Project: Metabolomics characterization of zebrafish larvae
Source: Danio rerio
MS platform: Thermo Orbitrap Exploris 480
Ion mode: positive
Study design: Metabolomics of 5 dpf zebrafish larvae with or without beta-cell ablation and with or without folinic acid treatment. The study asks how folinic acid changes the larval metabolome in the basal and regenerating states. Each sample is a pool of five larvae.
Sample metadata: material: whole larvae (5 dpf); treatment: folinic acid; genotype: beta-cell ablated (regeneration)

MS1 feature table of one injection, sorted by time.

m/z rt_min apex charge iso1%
184.097 6.19 6.2e5 - -
446.260 6.19 4.9e5 1 28
178.053 6.19 3.8e5 - -
490.286 6.19 2.8e5 - -
160.043 6.19 2.0e5 - -
534.312 6.19 1.8e5 - -
194.124 6.19 1.7e5 - -
243.198 6.19 1.4e5 - -
251.123 6.19 1.4e5 - -
169.067 6.19 1.3e5 - -
330.166 6.19 1.2e5 - -
539.249 6.19 1.1e5 - -
225.085 6.19 1.0e5 - -
164.038 6.19 9.9e4 - -
386.239 6.19 9.3e4 - -
225.049 6.19 7.6e4 - -
244.201 6.20 6.0e5 - -
228.138 6.20 5.1e5 - -
212.135 6.20 4.5e5 - -
377.146 6.20 4.5e5 1 23
342.212 6.20 3.4e5 - -
298.186 6.20 3.3e5 - -
447.151 6.20 3.1e5 1 21
262.111 6.20 3.0e5 - -
335.111 6.20 3.0e5 - -
286.140 6.20 3.0e5 - -
363.163 6.20 2.5e5 - -
341.181 6.20 2.4e5 - -
298.097 6.20 2.4e5 - -
328.197 6.20 2.3e5 - -
646.416 6.20 2.3e5 1 36
302.305 6.20 1.9e5 - -
221.115 6.20 1.9e5 - -
355.208 6.20 1.7e5 - -
127.032 6.20 1.7e5 - -
232.149 6.20 1.6e5 - -
224.057 6.20 1.6e5 - -
416.152 6.20 1.5e5 - -
182.067 6.20 1.5e5 - -
291.084 6.20 1.5e5 - -
362.208 6.20 1.4e5 - -
90.055 6.20 1.2e5 - -
238.049 6.20 1.2e5 - -
360.105 6.20 1.1e5 - -
88.022 6.20 1.1e5 - -
233.113 6.20 1.1e5 - -
170.075 6.20 9.7e4 - -
366.133 6.20 9.5e4 - -
234.080 6.20 9.4e4 - -
399.326 6.20 7.2e4 - -
195.122 6.20 7.1e4 - -
226.128 6.21 5.5e5 - -
154.043 6.21 3.5e5 - -
344.074 6.21 3.5e5 - -
360.363 6.21 2.9e5 1 34
254.160 6.21 2.4e5 - -
392.128 6.21 2.2e5 - -
176.092 6.21 2.2e5 - -
284.170 6.21 1.9e5 - -
328.132 6.21 1.6e5 - -
240.144 6.21 1.6e5 - -
239.070 6.21 1.4e5 - -
398.191 6.21 1.3e5 - -
412.165 6.21 1.1e5 - -
235.117 6.21 1.1e5 - -
289.158 6.21 1.1e5 - -
485.236 6.21 1.1e5 - -
278.106 6.21 1.0e5 - -
191.091 6.21 9.5e4 - -
381.315 6.21 9.0e4 - -
127.073 6.21 8.4e4 - -
247.058 6.21 7.8e4 - -
170.081 6.21 7.4e4 - -
311.182 6.21 7.2e4 - -
332.331 6.22 7.1e5 1 27
156.077 6.22 6.9e5 - -
262.038 6.22 6.5e5 1 14
216.044 6.22 6.0e5 - -
330.060 6.22 3.7e5 - -
187.057 6.22 3.0e5 - -
330.130 6.22 2.0e5 - -
165.076 6.22 1.7e5 - -
289.139 6.22 1.4e5 - -
393.213 6.22 1.1e5 - -
169.061 6.22 1.1e5 - -
364.099 6.22 1.0e5 - -
258.169 6.22 9.6e4 - -
87.027 6.22 8.5e4 - -
332.109 6.22 7.5e4 - -
765.562 6.22 7.4e4 - -
159.058 6.23 6.8e5 - -
457.145 6.23 3.0e5 1 23
182.102 6.23 3.0e5 - -
704.274 6.23 2.5e5 - -
489.231 6.23 1.9e5 - -
302.117 6.23 1.6e5 - -
284.332 6.23 1.5e5 - -
278.088 6.23 1.5e5 - -
203.103 6.23 1.3e5 - -
153.041 6.23 1.1e5 - -
292.049 6.23 1.1e5 - -
365.192 6.23 9.7e4 - -
133.072 6.23 9.7e4 - -
252.038 6.23 9.3e4 - -
395.132 6.23 9.2e4 - -
101.071 6.23 8.0e4 - -
86.060 6.23 7.8e4 - -
662.484 6.23 7.3e4 - -
379.159 6.25 6.2e5 1 15
192.069 6.25 3.6e5 - -
399.260 6.25 3.1e5 - -
281.161 6.25 2.9e5 - -
416.250 6.25 2.6e5 - -
443.286 6.25 2.4e5 - -
304.226 6.25 2.4e5 - -
166.086 6.25 2.1e5 - -
205.071 6.25 1.7e5 - -
239.099 6.25 1.7e5 - -
255.134 6.25 1.5e5 - -
374.204 6.25 1.5e5 - -
301.096 6.25 1.4e5 - -
212.067 6.25 1.4e5 - -
542.355 6.25 1.3e5 - -
275.171 6.25 1.3e5 - -
72.026 6.25 1.2e5 - -
372.135 6.25 1.2e5 - -
158.067 6.25 1.1e5 - -
310.083 6.25 1.1e5 - -
340.150 6.25 1.1e5 - -
493.266 6.25 1.1e5 - -
644.401 6.25 1.1e5 - -
158.051 6.25 1.0e5 - -
333.122 6.25 1.0e5 - -
346.311 6.25 9.8e4 - -
312.119 6.25 9.1e4 - -
197.129 6.25 9.0e4 - -
304.096 6.25 8.9e4 - -
409.208 6.25 8.8e4 - -
329.127 6.25 8.7e4 - -
209.201 6.25 8.5e4 - -
244.093 6.25 8.3e4 - -
136.023 6.25 8.0e4 - -
496.339 6.25 7.1e4 - -
399.338 6.26 5.7e5 1 29
267.134 6.26 3.4e5 1 24
319.246 6.26 3.4e5 - -
402.358 6.26 3.0e5 1 22
196.064 6.26 2.7e5 - -
227.103 6.26 2.5e5 - -
219.097 6.26 2.2e5 - -
508.277 6.26 2.0e5 - -
312.156 6.26 1.7e5 - -
316.223 6.26 1.6e5 - -
263.106 6.26 1.5e5 - -
304.300 6.26 1.4e5 - -
459.130 6.26 1.3e5 - -
336.068 6.26 1.2e5 - -
372.347 6.26 1.1e5 - -
182.081 6.26 9.2e4 - -
171.071 6.26 7.3e4 - -
277.122 6.26 7.2e4 - -
299.105 6.27 2.8e5 - -
362.287 6.27 2.7e5 - -
252.123 6.27 2.3e5 - -
252.073 6.27 2.3e5 - -
280.129 6.27 1.9e5 - -
168.072 6.27 1.9e5 - -
261.154 6.27 1.7e5 - -
345.138 6.27 1.1e5 - -
162.046 6.27 1.1e5 - -
200.092 6.27 1.0e5 - -
361.283 6.27 8.5e4 - -
379.300 6.27 8.4e4 - -
162.058 6.27 8.1e4 - -
201.087 6.27 7.5e4 - -
338.171 6.27 7.3e4 - -
351.337 6.28 6.6e5 1 23
246.029 6.28 5.6e5 1 8
476.250 6.28 4.4e5 1 28
332.218 6.28 2.9e5 - -
226.097 6.28 2.4e5 - -
236.139 6.28 2.1e5 - -
373.245 6.28 1.6e5 - -
275.160 6.28 1.5e5 - -
320.144 6.28 1.4e5 - -
330.337 6.28 1.3e5 - -
431.106 6.28 1.3e5 - -
350.260 6.28 8.4e4 - -
198.087 6.28 7.8e4 - -
175.086 6.28 7.6e4 - -
253.118 6.29 6.7e5 1 16
263.139 6.29 3.0e5 1 13
288.192 6.29 2.9e5 - -
183.186 6.29 2.5e5 - -
459.282 6.29 2.4e5 - -
397.129 6.29 1.9e5 - -
286.311 6.29 1.3e5 - -
325.321 6.29 1.3e5 - -
285.102 6.29 1.2e5 - -
455.240 6.29 1.1e5 - -
261.145 6.29 1.0e5 - -
267.153 6.29 1.0e5 - -
452.422 6.29 9.2e4 - -
189.069 6.29 8.2e4 - -
188.092 6.29 8.1e4 - -
452.350 6.29 7.9e4 - -
257.034 6.29 7.4e4 - -
226.118 6.29 7.2e4 - -
387.260 6.30 6.7e5 1 22
274.274 6.30 3.2e5 1 16
318.202 6.30 2.6e5 - -
188.128 6.30 2.5e5 - -
272.186 6.30 1.6e5 - -
439.292 6.30 1.3e5 1 32
430.389 6.30 1.2e5 - -
221.096 6.30 1.1e5 - -
341.353 6.30 9.7e4 - -
426.405 6.30 9.2e4 - -
409.242 6.30 8.2e4 - -
294.145 6.31 5.3e5 1 15
229.182 6.31 4.1e5 - -
157.170 6.31 3.4e5 - -
304.187 6.31 1.0e5 - -
413.276 6.31 9.0e4 - -
487.287 6.31 7.9e4 - -
364.142 6.31 7.5e4 - -
361.139 6.32 7.7e4 - -
328.223 6.34 4.7e5 1 16
213.116 6.34 4.6e5 1 16
112.051 6.34 4.4e5 - -
274.101 6.34 3.9e5 1 18
292.129 6.34 3.0e5 1 20
296.158 6.34 2.4e5 - -
337.143 6.34 1.9e5 - -
199.144 6.34 1.7e5 - -
251.106 6.34 1.5e5 - -
385.245 6.34 1.1e5 - -
323.181 6.34 1.1e5 - -
346.055 6.34 8.6e4 - -
187.060 6.34 8.2e4 - -
205.041 6.34 7.6e4 - -
280.176 6.34 7.5e4 - -
412.210 6.34 7.4e4 - -
389.149 6.35 4.7e5 1 17
82.053 6.35 3.4e5 - -
355.369 6.35 2.9e5 1 25
314.208 6.35 2.9e5 - -
210.134 6.35 1.6e5 - -
290.171 6.35 1.2e5 - -
410.129 6.35 1.1e5 - -
411.131 6.35 1.1e5 - -
230.059 6.35 9.5e4 - -
306.049 6.35 7.7e4 - -
363.166 6.36 4.8e5 1 19
174.185 6.36 4.3e5 - -
403.198 6.36 3.1e5 1 22
315.127 6.36 1.8e5 1 26
305.113 6.36 1.2e5 - -
270.120 6.36 1.0e5 - -
280.129 6.37 2.2e5 - -
546.488 6.37 1.9e5 1 44
304.212 6.37 1.2e5 - -
347.268 6.37 9.0e4 - -
645.361 6.37 7.4e4 - -
276.070 6.38 3.2e5 1 9
283.129 6.38 1.3e5 - -
288.253 6.38 7.6e4 - -
229.111 6.39 5.4e5 1 6
258.124 6.39 5.4e5 1 17
245.092 6.39 3.8e5 1 16
156.636 6.39 2.4e5 2 19
312.265 6.39 1.3e5 - -
159.092 6.39 8.5e4 - -
345.192 6.40 2.2e5 - -
299.105 6.40 1.8e5 - -
167.011 6.40 1.6e5 - -
307.096 6.40 9.1e4 - -
285.083 6.40 7.4e4 - -
136.062 6.42 2.5e5 - -
318.081 6.42 2.0e5 - -
359.229 6.42 1.3e5 - -
285.156 6.42 1.2e5 - -
246.124 6.42 9.4e4 - -
159.028 6.42 8.3e4 - -
156.152 6.43 2.8e5 - -
237.124 6.43 2.6e5 - -
162.046 6.43 1.5e5 - -
345.278 6.43 1.4e5 - -
306.153 6.43 1.4e5 - -
202.021 6.43 1.3e5 - -
202.073 6.43 1.2e5 - -
259.159 6.43 1.0e5 - -
227.070 6.43 9.6e4 - -
429.100 6.43 9.6e4 - -
321.087 6.43 8.5e4 - -
558.329 6.43 7.5e4 - -
304.083 6.43 7.5e4 - -
259.086 6.44 6.8e5 1 9
429.271 6.44 2.3e5 - -
328.134 6.44 1.8e5 - -
227.064 6.44 1.5e5 - -
274.238 6.44 1.2e5 - -
288.142 6.44 1.2e5 - -
252.109 6.44 1.1e5 - -
245.177 6.44 1.1e5 - -
186.058 6.44 9.9e4 - -
213.160 6.44 7.4e4 - -
282.100 6.44 7.2e4 - -
146.051 6.45 7.2e5 - -
214.163 6.45 2.4e5 - -
302.196 6.45 1.7e5 - -
404.145 6.45 1.2e5 - -
187.096 6.45 7.6e4 - -
153.139 6.46 9.8e4 - -
205.082 6.46 7.1e4 - -
111.055 6.47 7.4e5 - -
274.055 6.47 1.4e5 - -
209.104 6.47 1.3e5 - -
145.047 6.47 1.2e5 - -
159.146 6.47 1.1e5 - -
206.067 6.47 9.9e4 - -
260.222 6.47 8.4e4 - -
775.471 6.47 8.3e4 - -
302.150 6.48 6.5e5 1 18
307.044 6.48 3.4e5 1 12
300.075 6.48 3.0e5 - -
312.061 6.48 2.2e5 - -
234.062 6.48 1.8e5 - -
305.092 6.48 1.8e5 - -
316.049 6.48 8.0e4 - -
244.108 6.49 6.9e5 1 12
220.087 6.49 3.9e5 - -
198.105 6.49 3.6e5 - -
278.093 6.49 3.5e5 - -
129.066 6.49 1.1e5 - -
268.089 6.49 1.1e5 - -
273.102 6.49 9.8e4 - -
172.060 6.49 8.3e4 - -
234.145 6.49 8.2e4 - -
125.071 6.49 7.7e4 - -
298.114 6.49 7.5e4 - -
210.103 6.49 7.4e4 - -
130.050 6.49 7.1e4 - -
348.104 6.51 4.2e5 1 12
300.116 6.51 2.3e5 - -
246.145 6.51 2.3e5 - -
187.108 6.51 2.0e5 - -
71.031 6.51 7.2e4 - -
262.201 6.51 7.1e4 - -
442.120 6.52 1.9e5 - -
149.628 6.52 1.6e5 - -
227.043 6.52 1.2e5 - -
367.144 6.52 8.0e4 - -
314.161 6.53 4.8e5 1 20
244.129 6.53 1.9e5 - -
420.138 6.53 1.6e5 - -
447.136 6.53 1.4e5 - -
298.249 6.53 1.2e5 - -
304.111 6.53 1.2e5 - -
425.154 6.53 1.1e5 - -
178.123 6.53 8.8e4 - -
294.145 6.53 8.6e4 - -
192.159 6.53 8.6e4 - -
341.062 6.53 7.8e4 - -
761.455 6.53 7.8e4 - -
102.128 6.54 2.0e5 - -
273.121 6.54 1.8e5 - -
262.130 6.54 8.1e4 - -
186.112 6.55 2.9e5 1 11
99.092 6.55 7.9e4 - -
300.181 6.55 7.7e4 - -
168.052 6.56 4.6e5 - -
153.041 6.56 1.2e5 - -
177.123 6.56 1.0e5 - -
210.062 6.56 9.9e4 - -
196.021 6.56 8.7e4 - -
153.054 6.57 5.7e5 1 6
219.134 6.57 2.7e5 - -
197.115 6.57 2.3e5 - -
760.223 6.57 1.7e5 - -
163.109 6.57 1.5e5 - -
210.110 6.57 1.5e5 - -
192.011 6.57 9.5e4 - -
637.189 6.57 8.8e4 - -
161.055 6.57 7.9e4 - -
759.221 6.57 7.6e4 - -
184.041 6.57 7.3e4 - -
162.059 6.59 5.7e5 - -
244.154 6.59 3.7e5 1 16
265.075 6.59 2.3e5 - -
72.081 6.59 1.9e5 - -
655.182 6.59 1.5e5 - -
200.197 6.59 1.3e5 - -
188.176 6.59 1.3e5 - -
247.167 6.59 1.2e5 - -
279.180 6.59 1.1e5 - -
268.129 6.59 1.0e5 - -
394.197 6.59 8.8e4 - -
506.207 6.59 7.9e4 - -
175.036 6.59 7.7e4 - -
